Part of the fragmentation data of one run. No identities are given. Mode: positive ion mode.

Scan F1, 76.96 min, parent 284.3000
peak_mz = [267.244,266.236,249.215,248.242,247.303,199.225,158.119,200.211,125.102,102.138]
relInt = [100,60,54,30,5,4,4,4,3,3]

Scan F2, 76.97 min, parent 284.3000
peak_mz = [267.226,266.250,249.308,158.168,150.130,164.180,247.305,116.148,171.168,268.041]
relInt = [100,70,46,5,5,4,4,4,4,3]

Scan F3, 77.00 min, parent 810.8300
peak_mz = [537.558,424.477,551.574,452.510,481.548,480.556,423.444,425.468,453.508,793.640]
relInt = [100,91,77,64,59,54,53,50,44,41]

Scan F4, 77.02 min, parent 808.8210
peak_mz = [423.421,451.468,507.529,479.523,395.406,367.355,535.599,339.326,493.535,311.275]
relInt = [100,68,65,65,49,47,38,35,22,16]

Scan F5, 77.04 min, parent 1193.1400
peak_mz = [891.942,890.941,919.977,918.974,889.972,918.014,863.869,892.937]
relInt = [100,66,45,20,11,3,1,1]

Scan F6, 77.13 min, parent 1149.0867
peak_mz = [847.805,875.894,735.743,763.802,679.660,507.591,861.974,707.720,535.718,791.738]
relInt = [100,84,58,49,46,38,36,36,29,28]

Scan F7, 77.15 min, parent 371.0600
peak_mz = [195.038,329.011,116.969,311.000,371.059,268.953,353.048,159.017,192.900,118.985]
relInt = [100,14,13,10,8,8,4,3,2,2]

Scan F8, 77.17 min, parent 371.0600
peak_mz = [329.003,355.093,259.239,353.114,195.013,258.287,311.076,294.976,288.309,147.084]
relInt = [100,60,27,20,19,11,11,11,10,10]

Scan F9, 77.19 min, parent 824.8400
peak_mz = [551.625,452.514,480.691,438.512,537.686,424.507,508.614,453.501,410.430,466.524]
relInt = [100,35,29,27,24,24,24,23,23,19]

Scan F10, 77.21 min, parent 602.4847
peak_mz = [584.545,585.494,156.169,567.401,544.590,414.473,555.399,142.089,462.232,566.394]
relInt = [100,67,43,23,23,22,20,18,17,13]

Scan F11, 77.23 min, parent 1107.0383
peak_mz = [833.831,805.852,861.984,890.062,1089.324,834.896,1088.203,735.885,637.731,918.097]
relInt = [100,54,40,7,4,3,2,2,2,1]

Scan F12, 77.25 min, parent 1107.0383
peak_mz = [833.827,805.782,861.939,889.930,1089.279,834.633,917.896,835.499,806.788,995.169]
relInt = [100,50,43,7,5,3,2,2,2,2]

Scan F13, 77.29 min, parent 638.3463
peak_mz = [582.252,526.189,581.248,525.186,393.091,394.095,337.027,470.126,469.121,239.054]
relInt = [100,25,13,8,7,7,3,2,2,1]

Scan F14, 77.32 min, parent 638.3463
peak_mz = [582.322,621.433,581.307,583.201,620.563,526.394,603.591,619.819,525.255]
relInt = [100,16,15,6,6,3,2,2,1]

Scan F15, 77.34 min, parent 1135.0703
peak_mz = [861.872,833.851,889.921,918.010,721.817,507.591,749.715,479.689,848.014,423.414]
relInt = [100,97,27,6,3,2,2,2,2,2]

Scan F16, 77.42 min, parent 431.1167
peak_mz = [413.112,321.016,237.199,318.937,375.278,343.066,414.187,211.090,208.968,206.113]
relInt = [100,66,60,44,37,21,15,9,5,3]

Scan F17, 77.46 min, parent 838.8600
peak_mz = [452.508,424.497,480.582,425.471,508.682,565.693,451.531,481.655,791.788,509.673]
relInt = [100,78,67,51,41,40,40,34,25,24]

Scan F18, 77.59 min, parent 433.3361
peak_mz = [149.025,98.985,244.999,208.955,377.098,321.034,210.952,372.273,91.083]
relInt = [100,50,9,8,7,5,5,4,3]

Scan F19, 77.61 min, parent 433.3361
peak_mz = [275.070,289.238,141.107,127.073,320.877,85.068,322.903,415.352,307.136,293.224]
relInt = [100,100,76,62,56,48,40,36,35,34]

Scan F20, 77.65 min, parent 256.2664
peak_mz = [238.111,239.257,196.234,228.091,180.054,144.135,158.156,172.121,220.151,102.131]
relInt = [100,75,59,37,36,35,30,27,25,19]

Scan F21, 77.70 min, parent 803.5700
peak_mz = [219.231,220.231,785.070,786.594,785.889,730.551,767.853,551.457,629.324,743.206]
relInt = [100,66,62,59,43,19,17,15,13,13]

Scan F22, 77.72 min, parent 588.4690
peak_mz = [570.480,142.097,571.474,554.614,525.416,553.557,528.311,434.199,251.076,529.445]
relInt = [100,82,38,26,13,13,12,9,9,9]

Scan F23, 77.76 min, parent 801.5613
peak_mz = [219.177,184.076,755.355,164.992,209.023,417.158,244.060,447.814,388.172,607.443]
relInt = [100,19,7,7,7,7,7,7,7,7]

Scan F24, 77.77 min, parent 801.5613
peak_mz = [219.143,784.637,783.911,728.452,203.089,782.670,560.514,559.792,220.171,616.371]
relInt = [100,23,20,11,9,5,4,2,2,1]

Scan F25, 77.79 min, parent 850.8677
peak_mz = [479.493,465.481,507.550,451.461,437.431,409.399,423.419,381.351,535.593,493.533]
relInt = [100,84,80,77,65,63,57,46,42,42]

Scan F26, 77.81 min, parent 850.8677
peak_mz = [479.537,507.590,451.492,465.511,437.474,409.451,423.474,381.398,493.560,535.596]
relInt = [100,99,82,77,75,67,59,54,50,43]

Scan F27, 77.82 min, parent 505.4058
peak_mz = [488.442,478.432,469.476,463.141,461.465,255.291,343.144,295.206,235.283,443.389]
relInt = [100,13,11,10,10,10,9,9,9,8]

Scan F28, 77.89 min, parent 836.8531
peak_mz = [451.458,423.440,479.487,563.572,395.441,535.547,565.584,537.638,819.777,339.340]
relInt = [100,87,66,46,35,25,24,21,14,13]

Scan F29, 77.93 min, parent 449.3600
peak_mz = [290.169,291.129,141.087,142.148,309.185,289.094,308.075,85.079,431.458,143.153]
relInt = [100,88,76,56,39,36,35,30,27,20]

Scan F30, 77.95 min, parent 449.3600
peak_mz = [291.164,290.136,141.083,142.099,431.327,289.064,308.244,85.099,309.222,99.090]
relInt = [100,94,93,71,50,50,39,35,34,24]

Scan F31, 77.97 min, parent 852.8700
peak_mz = [579.608,551.568,537.588,536.648,508.679,481.521,452.480,509.599,565.631,382.445]
relInt = [100,76,59,57,55,48,46,41,40,31]

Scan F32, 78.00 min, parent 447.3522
peak_mz = [289.149,141.111,307.214,85.100,99.131,149.068,167.170,141.888,287.787]
relInt = [100,77,43,23,19,9,2,1,1]

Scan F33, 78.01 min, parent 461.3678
peak_mz = [289.110,303.114,141.126,155.118,307.247,99.085,321.290,85.090,113.113,149.031]
relInt = [100,76,72,54,50,43,39,37,14,13]

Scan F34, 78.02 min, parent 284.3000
peak_mz = [267.272,249.297,266.288,248.270,227.274,152.168,165.176,213.159,126.092,172.221]
relInt = [100,58,47,31,5,4,3,3,3,3]

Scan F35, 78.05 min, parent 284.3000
peak_mz = [267.236,266.235,249.242,248.255,267.841,256.293,158.177,139.965,150.165,135.099]
relInt = [100,57,50,33,8,6,6,4,4,4]

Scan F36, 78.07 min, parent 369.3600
peak_mz = [243.194,287.269,233.220,259.210,257.306,161.088,135.043,203.134,147.094,215.149]
relInt = [100,71,63,57,53,51,50,48,45,41]

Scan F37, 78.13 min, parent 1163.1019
peak_mz = [861.821,889.886,918.026,1145.238,833.940,876.018,863.069]
relInt = [100,78,13,2,2,2,1]

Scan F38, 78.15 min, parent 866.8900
peak_mz = [508.715,509.606,479.557,579.747,849.901,507.696,593.673,451.670,848.437,849.086]
relInt = [100,96,82,50,48,42,42,38,37,36]

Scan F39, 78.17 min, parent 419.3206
peak_mz = [275.137,127.136,401.338,293.253,149.032,261.134,289.095,141.027,363.202,402.358]
relInt = [100,73,52,40,38,29,25,18,11,8]

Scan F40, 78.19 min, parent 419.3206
peak_mz = [275.143,401.400,293.179,149.062,261.209,359.094,141.131,402.292,289.336,363.224]
relInt = [100,38,32,30,26,20,17,17,15,8]

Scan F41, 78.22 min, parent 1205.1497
peak_mz = [903.934,819.848,917.949,735.756,763.823,791.822,479.502,507.555,1187.159,423.460]
relInt = [100,54,33,31,25,23,20,19,19,19]

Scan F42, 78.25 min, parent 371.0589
peak_mz = [329.019,355.047,195.000,353.161,259.174,294.958,311.002,147.081,129.054,241.196]
relInt = [100,57,20,17,13,11,9,5,5,5]

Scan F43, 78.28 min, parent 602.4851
peak_mz = [585.552,584.449,156.129,593.759,542.607,567.572,476.374,194.992,408.308,560.517]
relInt = [100,90,70,30,27,25,25,21,20,19]

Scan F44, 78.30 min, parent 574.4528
peak_mz = [128.064,556.591,514.399,447.527,557.476,539.534,323.309,263.845,308.368,293.079]
relInt = [100,94,51,51,41,15,13,13,11,10]

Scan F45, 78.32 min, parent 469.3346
peak_mz = [451.386,452.346,329.221,413.153,409.454,239.102,397.405,433.471,423.289,383.129]
relInt = [100,88,66,44,20,15,11,11,9,8]

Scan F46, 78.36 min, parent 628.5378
peak_mz = [611.551,610.633,586.303,539.494,427.203,593.499,264.187,427.968,568.559,195.226]
relInt = [100,44,14,8,8,8,7,6,6,6]

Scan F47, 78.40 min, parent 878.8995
peak_mz = [493.601,507.592,479.552,423.487,437.436,535.586,409.486,451.478,521.651,605.733]
relInt = [100,76,67,50,49,47,44,40,37,32]

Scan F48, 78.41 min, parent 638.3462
peak_mz = [582.253,526.189,581.250,393.091,525.185,394.094,337.027,469.120,338.030,470.126]
relInt = [100,31,12,11,11,9,6,2,2,2]

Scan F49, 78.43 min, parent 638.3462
peak_mz = [582.303,621.377,581.262,620.606,583.385,603.615,525.750,526.353,619.842,433.288]
relInt = [100,16,14,3,3,2,2,2,2,1]

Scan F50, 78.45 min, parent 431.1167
peak_mz = [98.985,208.955,413.081,210.952,316.929,361.029,195.036,320.919,209.083,177.820]
relInt = [100,21,13,13,5,5,2,1,1,1]

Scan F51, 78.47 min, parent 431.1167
peak_mz = [320.886,319.007,413.248,236.980,375.255,414.148,412.442,343.093,208.961,321.912]
relInt = [100,57,38,25,20,13,11,10,10,6]

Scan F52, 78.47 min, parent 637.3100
peak_mz = [581.249,525.185,393.090,337.027,637.309,469.124,239.049,147.118,295.112,189.166]
relInt = [100,43,24,13,9,5,3,2,2,1]

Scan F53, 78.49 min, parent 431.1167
peak_mz = [320.936,318.854,412.994,237.051,414.189,343.083,375.252,209.005,211.038,319.963]
relInt = [100,44,32,30,14,14,12,10,6,5]

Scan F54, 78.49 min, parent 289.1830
peak_mz = [172.973,174.916,116.910,121.030,106.087,229.038,224.967,190.984,179.074,125.001]
relInt = [100,89,22,18,18,17,14,12,11,11]

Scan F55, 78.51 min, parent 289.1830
peak_mz = [229.074,272.257,233.294,230.052,106.145,179.187,107.085,201.238,217.263,169.104]
relInt = [100,35,33,32,28,19,16,9,8,7]

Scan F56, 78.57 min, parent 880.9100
peak_mz = [579.664,607.732,522.552,481.677,494.733,536.706,452.553,862.859,480.811,466.563]
relInt = [100,98,54,50,50,38,30,27,23,22]

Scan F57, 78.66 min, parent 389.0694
peak_mz = [371.292,372.353,370.389,315.314,329.300,167.113,323.270,277.229,328.282,212.068]
relInt = [100,56,16,9,9,8,7,7,7,7]

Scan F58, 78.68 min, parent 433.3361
peak_mz = [149.025,98.985,245.000,210.951,321.031,147.118,208.957,377.099,327.176,209.262]
relInt = [100,44,8,7,6,6,6,4,3,3]

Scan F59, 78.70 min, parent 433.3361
peak_mz = [289.145,275.192,141.072,127.148,320.923,293.128,322.896,415.253,148.977,307.261]
relInt = [100,98,67,57,45,36,31,28,20,19]

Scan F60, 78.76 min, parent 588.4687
peak_mz = [570.405,571.570,142.065,553.529,128.160,420.487,572.562,461.506,565.099,552.016]
relInt = [100,49,37,15,15,15,12,12,12,11]

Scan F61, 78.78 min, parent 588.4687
peak_mz = [571.504,570.400,142.044,528.312,490.474,552.397,462.248,579.809,459.387,432.493]
relInt = [100,86,69,57,26,26,26,19,18,17]

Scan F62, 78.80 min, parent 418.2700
peak_mz = [401.370,400.396,362.161,166.050,361.069,251.143,165.041,182.185,383.216,190.946]
relInt = [100,76,64,41,40,30,21,21,19,18]

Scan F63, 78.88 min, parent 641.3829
peak_mz = [194.970,624.337,623.592,585.326,622.813,522.523,435.401,583.394,535.724,483.258]
relInt = [100,41,29,16,14,12,8,7,6,6]

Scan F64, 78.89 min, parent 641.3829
peak_mz = [623.562,195.021,624.578,585.385,529.319,283.301,583.389,581.456,633.012,612.124]
relInt = [100,93,60,34,25,22,21,18,13,13]

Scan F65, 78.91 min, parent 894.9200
peak_mz = [878.023,876.939,597.690,649.788,836.746,849.094,611.662,612.648,838.894,387.350]
relInt = [100,62,41,33,29,28,26,19,17,15]

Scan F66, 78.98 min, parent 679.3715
peak_mz = [662.539,661.635,643.581,573.701,575.405,607.860,342.226,285.245,287.338,617.563]
relInt = [100,86,13,9,9,8,7,7,7,7]

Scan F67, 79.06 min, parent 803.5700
peak_mz = [219.175,220.238,786.655,785.748,730.519,750.712,784.986,709.289,221.187,768.281]
relInt = [100,86,66,29,22,19,19,18,15,13]

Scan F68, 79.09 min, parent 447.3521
peak_mz = [289.066,141.074,307.158,85.099,99.123,148.968,307.991,83.114]
relInt = [100,62,36,20,17,7,1,1]

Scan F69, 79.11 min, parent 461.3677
peak_mz = [289.152,303.130,141.061,155.103,307.279,321.235,85.104,99.070,443.317,149.020]
relInt = [100,85,74,57,53,44,39,35,19,13]

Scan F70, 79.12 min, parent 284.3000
peak_mz = [267.280,266.261,249.261,248.233,247.267,256.240,228.263,224.117,165.173,138.122]
relInt = [100,58,51,28,5,5,4,4,3,3]

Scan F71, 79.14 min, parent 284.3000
peak_mz = [267.229,266.199,249.251,248.275,224.187,151.114,178.181,242.254,157.190,172.214]
relInt = [100,60,45,25,5,5,4,3,3,3]

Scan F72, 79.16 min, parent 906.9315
peak_mz = [635.648,633.545,889.689,283.173,605.658,832.469,607.665,888.651,787.574,355.181]
relInt = [100,87,78,68,59,51,38,33,28,28]

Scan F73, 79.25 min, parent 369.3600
peak_mz = [243.202,257.249,287.358,351.264,161.160,233.201,259.279,327.171,135.041,147.083]
relInt = [100,84,65,62,60,55,48,47,43,41]

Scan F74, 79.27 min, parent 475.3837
peak_mz = [457.376,475.390,289.233,317.255,458.272,419.337,303.153,307.294,155.046,321.067]
relInt = [100,67,59,54,52,41,40,40,30,28]

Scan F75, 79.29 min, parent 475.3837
peak_mz = [457.503,289.234,317.067,303.228,169.216,113.135,415.360,307.338,458.368,335.270]
relInt = [100,61,54,41,26,23,19,19,18,18]

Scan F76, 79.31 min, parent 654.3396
peak_mz = [637.365,636.287,598.388,596.459,619.502,618.384,594.583,398.255,460.459,626.272]
relInt = [100,16,4,4,3,3,3,3,2,2]

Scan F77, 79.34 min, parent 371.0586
peak_mz = [329.047,355.057,353.076,195.034,295.015,259.213,311.051,268.982,241.135,147.089]
relInt = [100,34,19,19,11,9,9,5,3,3]

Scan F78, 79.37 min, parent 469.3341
peak_mz = [329.237,413.093,451.376,452.324,427.462,213.221,409.217,410.392,211.137,185.182]
relInt = [100,76,70,59,16,16,12,11,11,10]

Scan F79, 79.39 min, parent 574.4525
peak_mz = [128.082,557.502,556.405,514.554,447.422,539.343,184.060,540.431,237.205,487.214]
relInt = [100,99,54,49,42,22,16,15,14,14]

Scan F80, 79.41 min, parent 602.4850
peak_mz = [584.541,585.480,156.084,555.272,583.768,593.886,567.419,575.712,566.685,321.257]
relInt = [100,95,69,40,22,21,16,16,16,15]

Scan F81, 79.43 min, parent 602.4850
peak_mz = [584.483,585.453,156.124,462.159,555.363,291.969,526.598,544.841,337.241,142.024]
relInt = [100,84,68,33,32,19,19,17,16,16]

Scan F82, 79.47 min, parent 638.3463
peak_mz = [582.253,526.189,581.250,525.185,394.092,393.090,337.029,133.088,470.132,147.120]
relInt = [100,27,15,9,8,7,4,2,2,2]

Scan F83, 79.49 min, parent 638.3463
peak_mz = [582.276,581.250,621.528,620.699,583.336,526.279,525.164,603.570]
relInt = [100,16,14,5,4,3,1,1]

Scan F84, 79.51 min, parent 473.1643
peak_mz = [237.031,455.334,195.047,413.216,279.276,417.124,399.245,445.366,437.345,456.357]
relInt = [100,11,6,5,2,2,1,1,1,1]

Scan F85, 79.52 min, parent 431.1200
peak_mz = [98.985,208.955,210.952,413.082,320.923,361.030,316.930,318.925,149.046,343.020]
relInt = [100,37,18,9,6,4,3,3,1,1]

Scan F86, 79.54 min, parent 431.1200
peak_mz = [320.944,318.931,237.095,413.289,343.066,375.186,311.305,208.993,414.166,211.060]
relInt = [100,43,41,38,18,13,8,8,6,5]

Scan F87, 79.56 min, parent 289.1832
peak_mz = [174.916,172.974,116.910,106.087,162.975,98.985,144.942,121.030,228.207,229.035]
relInt = [100,70,31,28,18,15,14,14,10,9]

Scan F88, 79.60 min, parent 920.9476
peak_mz = [902.944,649.662,891.532,890.469,451.471,668.491,885.799,507.442,635.587,465.385]
relInt = [100,86,80,71,60,47,47,44,44,40]

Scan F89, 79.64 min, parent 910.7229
peak_mz = [892.919,608.792,563.728,753.387,553.030,834.167,333.017,432.066,577.753,593.358]
relInt = [100,57,46,45,42,28,26,26,25,24]

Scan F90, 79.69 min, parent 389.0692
peak_mz = [371.204,372.266,370.436,345.921,353.374,137.037,343.276,279.167,207.249,373.371]
relInt = [100,35,17,10,9,9,7,7,6,6]

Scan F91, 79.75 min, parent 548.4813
peak_mz = [530.642,531.635,475.238,312.315,489.424,311.341,488.163,310.372,135.097,486.588]
relInt = [100,81,33,16,15,13,8,8,8,7]

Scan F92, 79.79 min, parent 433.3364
peak_mz = [289.186,275.106,141.134,127.123,85.094,322.901,320.962,293.229,307.229,148.968]
relInt = [100,99,76,72,47,40,40,38,36,30]

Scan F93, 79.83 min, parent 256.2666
peak_mz = [238.083,239.152,179.979,196.224,220.216,214.167,221.179,198.237,210.039,111.891]
relInt = [100,88,55,51,41,26,21,20,17,15]

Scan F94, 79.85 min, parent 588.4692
peak_mz = [142.085,570.548,571.483,530.381,527.958,475.538,553.745,552.457,447.433,425.338]
relInt = [100,56,49,25,16,16,15,13,12,12]

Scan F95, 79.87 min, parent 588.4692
peak_mz = [142.091,571.450,570.362,128.098,528.137,553.507,550.939,580.111,532.495,364.416]
relInt = [100,74,71,35,24,18,15,15,14,13]

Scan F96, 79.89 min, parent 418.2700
peak_mz = [400.372,362.233,401.395,361.268,237.215,376.915,388.144,135.100,165.086,358.201]
relInt = [100,100,41,34,29,24,19,17,16,14]

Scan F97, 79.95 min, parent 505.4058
peak_mz = [488.374,487.426,497.037,478.275,463.530,311.207,431.514,223.235,265.049,227.253]
relInt = [100,71,10,9,8,7,6,6,6,6]

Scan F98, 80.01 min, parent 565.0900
peak_mz = [509.186,309.348,281.258,327.395,547.559,299.328,335.145,371.144,282.327,546.540]
relInt = [100,77,72,31,30,23,20,18,17,12]

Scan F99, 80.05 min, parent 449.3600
peak_mz = [291.232,290.198,141.103,142.110,309.214,431.495,289.287,308.276,143.149,86.122]
relInt = [100,81,75,72,52,45,42,36,22,19]

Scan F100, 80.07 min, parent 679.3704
peak_mz = [662.639,661.523,281.347,351.200,605.505,549.520,568.384,532.286,518.371,644.798]
relInt = [100,81,8,7,7,7,6,5,5,5]

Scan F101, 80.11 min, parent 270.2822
peak_mz = [252.235,158.181,253.155,228.173,213.222,210.130,215.043,196.163,214.075,238.167]
relInt = [100,64,57,20,19,13,12,11,10,9]

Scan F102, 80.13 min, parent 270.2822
peak_mz = [158.113,252.230,238.156,242.182,211.207,137.067,234.281,194.070,195.096,111.117]
relInt = [100,86,14,11,10,8,7,5,5,4]

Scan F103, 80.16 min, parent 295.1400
peak_mz = [277.195,278.255,235.169,249.208,253.294,208.186,237.182,263.204,137.102,193.010]
relInt = [100,32,18,15,8,8,7,7,7,6]

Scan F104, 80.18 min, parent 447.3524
peak_mz = [289.084,141.076,307.246,85.079,99.081,148.962,287.690,167.074,83.120]
relInt = [100,71,31,24,21,8,2,1,1]

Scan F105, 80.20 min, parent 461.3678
peak_mz = [289.137,141.052,303.245,155.165,99.079,307.176,321.195,443.471,149.023,83.116]
relInt = [100,66,62,59,39,36,30,15,14,7]

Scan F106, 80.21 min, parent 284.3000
peak_mz = [267.282,249.240,266.228,248.251,158.197,256.224,227.270,210.251,193.079,184.131]
relInt = [100,51,44,15,7,5,4,4,3,3]

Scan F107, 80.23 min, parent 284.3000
peak_mz = [267.279,249.217,266.231,248.214,256.323,171.175,88.118,128.166,129.105,225.235]
relInt = [100,50,42,21,5,5,4,4,4,3]

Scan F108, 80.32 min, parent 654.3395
peak_mz = [637.449,636.770,598.394,635.574,596.510,599.373,578.681,355.378,381.454,535.442]
relInt = [100,39,7,6,4,4,4,3,3,3]

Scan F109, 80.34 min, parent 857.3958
peak_mz = [839.840,838.844,441.413,797.741,194.989,768.588,798.968,600.447,562.555,457.172]
relInt = [100,52,51,38,36,30,25,24,23,21]

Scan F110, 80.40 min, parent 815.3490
peak_mz = [195.051,797.489,184.103,798.300,778.807,755.439,582.210,780.054,541.354,409.412]
relInt = [100,95,86,34,31,26,22,21,20,17]

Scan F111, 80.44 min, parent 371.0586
peak_mz = [328.966,355.056,194.980,352.968,294.967,259.216,310.924,129.056,241.150,268.905]
relInt = [100,40,21,17,12,11,9,4,3,3]

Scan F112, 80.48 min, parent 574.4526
peak_mz = [128.014,557.552,556.370,447.405,461.448,514.541,518.526,546.570,486.327,338.398]
relInt = [100,80,70,35,20,18,17,14,14,14]

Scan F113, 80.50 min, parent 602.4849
peak_mz = [584.962,585.631,583.849,156.149,567.521,560.433,543.226,555.203,462.349,556.401]
relInt = [100,44,35,23,21,19,18,18,17,16]

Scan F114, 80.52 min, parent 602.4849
peak_mz = [584.597,156.138,585.651,543.283,476.196,567.496,566.317,545.276,558.383,555.321]
relInt = [100,53,39,21,19,19,15,12,11,11]

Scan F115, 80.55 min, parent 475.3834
peak_mz = [457.371,141.125,289.084,307.222,303.124,458.435,155.189,419.271,335.271,238.061]
relInt = [100,45,44,41,40,37,32,24,23,20]

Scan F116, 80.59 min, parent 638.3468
peak_mz = [582.252,526.188,581.248,393.091,394.095,525.186,337.026,470.122,338.029,362.320]
relInt = [100,24,11,9,8,7,3,2,2,1]

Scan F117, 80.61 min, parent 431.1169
peak_mz = [98.985,208.956,413.081,210.953,316.929,361.029,320.923,195.038,343.019,340.401]
relInt = [100,24,15,12,6,5,3,2,1,1]

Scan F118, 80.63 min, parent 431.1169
peak_mz = [320.957,413.209,318.990,237.140,414.371,375.223,343.074,209.010,412.425,322.143]
relInt = [100,53,36,32,18,14,13,12,8,6]

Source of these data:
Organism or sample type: Mus musculus
Mass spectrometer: LTQ Orbitrap Velos
Preparation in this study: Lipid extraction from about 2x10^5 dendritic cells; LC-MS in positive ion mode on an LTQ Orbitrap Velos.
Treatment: mock inoculum
Method: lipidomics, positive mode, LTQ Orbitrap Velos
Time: 24 h
Material: dendritic cells
Title: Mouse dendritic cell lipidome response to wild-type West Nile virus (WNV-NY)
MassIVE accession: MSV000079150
